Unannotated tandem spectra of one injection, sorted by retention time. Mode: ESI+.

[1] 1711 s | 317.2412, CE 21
71.068=15; 102.128=64; 110.895=16; 202.078=100; 209.841=17
220.945=15; 231.822=14

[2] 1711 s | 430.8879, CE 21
98.984=30; 154.184=21; 158.964=100; 202.077=95; 203.083=23
307.015=17; 354.335=21; 367.005=19

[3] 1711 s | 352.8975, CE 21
60.972=16; 75.013=18; 77.014=17; 80.948=17; 89.093=16
202.077=100; 203.082=14

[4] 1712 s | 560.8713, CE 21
158.964=32; 202.078=100; 219.084=15; 323.875=18; 431.456=20
560.870=17

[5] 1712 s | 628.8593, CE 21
94.105=20; 156.124=20; 177.857=21; 202.078=100; 203.085=23
227.204=20; 266.882=22; 286.851=19; 492.883=23

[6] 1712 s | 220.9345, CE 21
50.032=18; 59.919=17; 75.915=16; 90.977=30; 202.078=100
205.159=24; 220.935=23

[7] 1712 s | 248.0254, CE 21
78.952=15; 82.038=14; 119.990=16; 162.098=16; 174.973=17
202.078=67; 203.084=17; 209.147=14; 248.026=100

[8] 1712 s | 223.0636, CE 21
85.058=17; 100.984=20; 149.023=24; 202.077=100; 223.063=94

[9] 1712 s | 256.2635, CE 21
123.104=1; 177.184=1; 194.009=9; 202.077=4; 203.082=1
256.263=100

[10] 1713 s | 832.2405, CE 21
96.990=5; 101.986=5; 149.044=7; 198.809=5; 202.078=37
221.085=10; 273.831=6; 281.051=10; 285.010=8; 299.061=14
355.070=61; 359.028=6; 415.036=9; 429.090=9; 563.319=6
832.239=100

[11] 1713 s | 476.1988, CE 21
202.078=100; 203.084=27; 269.118=17; 386.044=17

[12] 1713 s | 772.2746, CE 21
87.080=21; 127.840=22; 197.997=20; 202.077=100; 221.084=23
428.872=24; 545.538=24; 564.050=23; 594.782=23; 749.146=22
772.276=44

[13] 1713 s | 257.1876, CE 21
76.885=11; 91.060=9; 101.104=8; 159.091=9; 202.077=65
257.187=100

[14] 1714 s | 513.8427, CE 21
69.891=20; 70.095=17; 78.072=16; 98.869=14; 135.908=14
162.796=15; 203.085=100; 230.170=15; 302.710=16

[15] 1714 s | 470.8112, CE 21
56.893=79; 79.001=93; 89.995=83; 323.885=89; 419.438=100
421.303=98

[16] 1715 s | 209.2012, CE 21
54.056=2; 123.864=2; 149.023=4; 203.086=12; 209.201=100

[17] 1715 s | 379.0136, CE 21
52.892=55; 58.094=51; 59.994=48; 63.077=51; 74.669=50
77.665=49; 97.262=50; 108.576=55; 115.668=53; 168.358=54
202.090=100; 283.422=51; 317.539=55

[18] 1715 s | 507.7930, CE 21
67.997=79; 70.003=76; 82.933=77; 102.971=80; 135.079=97
175.891=78; 254.295=85; 396.287=74; 467.528=98; 484.510=100

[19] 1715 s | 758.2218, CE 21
123.883=2; 148.081=2; 166.942=2; 167.056=7; 184.074=3
221.085=9; 223.064=3; 225.043=6; 239.095=8; 281.052=12
299.062=31; 341.018=5; 344.976=4; 355.069=13; 359.029=19
415.036=15; 429.089=13; 475.005=2; 503.108=9; 568.695=2
639.770=3; 758.222=100

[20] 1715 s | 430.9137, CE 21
59.023=17; 98.984=22; 115.081=16; 158.964=74; 188.823=17
203.085=100; 210.952=16; 266.716=16

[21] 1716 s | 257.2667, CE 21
51.078=6; 54.983=7; 117.858=6; 144.965=7; 170.152=6
176.001=6; 203.085=41; 257.267=100

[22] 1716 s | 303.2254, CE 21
102.128=100; 107.987=36; 112.965=38; 153.147=41; 161.892=45
174.964=42; 273.021=45

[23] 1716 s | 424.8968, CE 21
56.966=29; 76.069=32; 109.898=34; 158.964=100; 204.251=29
228.074=27; 266.990=31; 357.778=34; 384.170=30; 424.896=71

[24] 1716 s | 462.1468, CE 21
146.842=94; 209.957=88; 254.252=86; 419.188=100

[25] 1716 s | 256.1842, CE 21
60.919=2; 194.009=15; 204.194=1; 256.184=100

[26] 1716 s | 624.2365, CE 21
98.064=32; 135.894=36; 190.044=35; 221.085=30; 239.095=41
295.103=59; 305.032=34; 331.781=31; 369.123=42; 402.348=32
492.222=33; 494.440=32; 509.784=31; 621.098=30; 624.235=100

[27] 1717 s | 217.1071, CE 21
155.070=13; 170.964=6; 173.081=16; 176.788=5; 217.106=100

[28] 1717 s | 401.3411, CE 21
227.105=34; 233.092=38; 308.838=37; 401.342=100

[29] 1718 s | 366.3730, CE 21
60.921=9; 156.145=10; 209.121=9; 221.893=10; 279.775=9
303.762=9; 316.026=10; 319.238=11; 319.822=9; 366.373=100

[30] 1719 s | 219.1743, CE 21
72.959=5; 93.090=5; 187.870=5; 203.209=5; 219.174=100

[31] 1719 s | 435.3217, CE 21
60.194=14; 77.766=14; 112.592=17; 203.086=100; 240.313=17
280.587=15; 295.597=16; 355.116=17; 421.940=15

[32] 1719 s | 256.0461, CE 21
74.896=8; 194.009=82; 234.787=9; 256.046=100

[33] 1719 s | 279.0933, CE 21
57.070=20; 58.947=7; 149.023=100; 167.034=25; 203.085=33
215.037=7; 251.070=11; 279.092=60

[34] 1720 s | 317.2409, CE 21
89.045=33; 89.890=31; 95.937=31; 102.128=100; 141.868=33
240.979=35; 243.165=35; 282.747=30

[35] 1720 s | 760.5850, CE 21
143.062=28; 149.045=66; 151.193=23; 184.074=87; 189.197=27
211.978=28; 222.084=24; 225.043=36; 239.095=43; 281.051=65
299.062=100; 300.063=64; 301.060=40; 308.697=24; 341.019=36
355.071=49; 357.068=35; 359.029=62; 361.026=32; 415.034=43
417.036=34; 431.087=60; 470.194=25; 481.015=25; 491.332=22
505.106=43; 760.583=60

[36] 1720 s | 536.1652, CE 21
74.056=33; 88.982=28; 223.006=32; 299.062=71; 301.000=28
536.166=100

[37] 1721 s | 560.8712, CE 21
77.962=100; 237.896=93; 340.015=91; 440.282=92

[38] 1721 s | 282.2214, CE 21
51.962=14; 56.897=13; 89.990=16; 90.977=27; 92.087=14
139.991=14; 142.829=14; 180.174=14; 243.149=14; 276.798=16
282.221=100

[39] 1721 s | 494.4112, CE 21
54.676=24; 70.674=23; 158.044=27; 203.085=100; 206.753=25
208.655=22; 299.841=22; 412.523=22

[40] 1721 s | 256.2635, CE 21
51.054=1; 56.056=1; 67.063=1; 77.035=1; 87.975=1
91.031=1; 162.169=1; 169.954=1; 182.790=1; 194.009=9
214.154=1; 221.231=1; 256.263=100

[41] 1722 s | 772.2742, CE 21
107.913=77; 172.973=75; 189.134=83; 345.671=79; 578.483=100
772.279=100

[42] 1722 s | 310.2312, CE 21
98.047=17; 125.108=38; 207.185=38; 229.833=15; 304.987=16
310.231=100

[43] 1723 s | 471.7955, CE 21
173.103=87; 208.014=82; 251.970=87; 284.187=100; 384.992=97

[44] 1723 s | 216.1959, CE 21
55.024=28; 155.070=43; 184.170=100; 198.185=92; 216.196=80

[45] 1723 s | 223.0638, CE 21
87.015=12; 139.163=13; 149.096=14; 159.880=14; 203.085=82
206.246=12; 206.799=16; 223.063=100

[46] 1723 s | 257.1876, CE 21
144.106=11; 215.773=9; 219.863=9; 257.188=100

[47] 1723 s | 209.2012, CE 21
54.910=2; 102.861=2; 149.023=3; 196.976=2; 203.086=12
209.201=100

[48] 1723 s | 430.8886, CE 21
52.002=37; 81.101=43; 87.061=36; 98.984=67; 104.088=39
115.107=41; 127.860=33; 158.964=100; 307.339=40; 430.888=64

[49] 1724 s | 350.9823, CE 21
90.096=16; 147.861=17; 149.006=15; 170.951=17; 202.078=100
203.084=14; 236.069=16; 267.897=18; 309.943=42; 350.983=63

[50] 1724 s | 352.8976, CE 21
80.948=37; 183.941=17; 198.840=16; 202.078=100; 248.096=18
275.182=16; 313.384=15

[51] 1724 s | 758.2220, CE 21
149.045=4; 151.946=3; 167.055=4; 184.073=2; 202.078=18
203.085=4; 221.084=5; 225.043=7; 239.094=7; 281.051=12
285.010=4; 299.062=32; 341.018=6; 355.070=9; 359.027=13
401.818=4; 415.036=14; 429.089=10; 503.107=12; 555.982=3
677.359=3; 711.815=3; 758.221=100

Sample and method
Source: Homo sapiens; human cytomegalovirus
Acquired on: Thermo Orbitrap Exploris 240
Study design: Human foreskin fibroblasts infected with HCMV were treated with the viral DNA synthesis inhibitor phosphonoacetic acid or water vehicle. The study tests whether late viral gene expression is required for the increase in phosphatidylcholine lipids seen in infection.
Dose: 100 ug/mL
Treatment: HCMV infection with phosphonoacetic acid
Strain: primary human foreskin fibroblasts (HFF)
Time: 72 hours post infection
Material: cultured primary fibroblast cells
Method: positive mode, reversed phase C18
Project: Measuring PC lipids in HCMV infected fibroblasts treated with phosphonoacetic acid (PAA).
